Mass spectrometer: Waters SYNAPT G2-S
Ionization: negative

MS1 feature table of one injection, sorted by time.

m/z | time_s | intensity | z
514.297 | 708 | 2.6e2 | -
187.048 | 708 | 2.3e2 | -
225.153 | 708 | 2.2e2 | -
469.268 | 708 | 2.1e2 | -
354.210 | 708 | 2.1e2 | -
209.053 | 708 | 1.9e2 | -
169.095 | 708 | 1.8e2 | -
223.032 | 708 | 1.7e2 | -
165.038 | 711 | 3.8e2 | -
573.402 | 711 | 3.0e2 | -
202.036 | 711 | 2.7e2 | -
166.963 | 711 | 2.4e2 | -
738.428 | 711 | 2.3e2 | -
237.082 | 711 | 1.6e2 | -
529.277 | 711 | 1.4e2 | -
171.074 | 714 | 3.9e2 | -
257.043 | 714 | 3.7e2 | -
287.222 | 714 | 2.6e2 | -
424.164 | 714 | 2.3e2 | -
238.076 | 714 | 2.3e2 | -
229.148 | 714 | 2.1e2 | -
185.088 | 714 | 2.1e2 | -
571.465 | 714 | 2.1e2 | -
244.988 | 714 | 2.0e2 | -
378.146 | 714 | 1.9e2 | -
431.177 | 717 | 3.6e2 | -
383.341 | 717 | 3.1e2 | -
267.125 | 717 | 2.4e2 | -
387.274 | 717 | 2.4e2 | -
352.910 | 717 | 2.4e2 | -
274.982 | 717 | 2.3e2 | -
696.502 | 717 | 2.2e2 | -
295.184 | 717 | 2.1e2 | -
114.947 | 717 | 2.0e2 | -
411.335 | 717 | 1.6e2 | -
298.245 | 717 | 1.6e2 | -
306.915 | 717 | 1.5e2 | -
738.438 | 720 | 2.4e2 | -
441.185 | 720 | 2.3e2 | -
153.983 | 720 | 2.2e2 | -
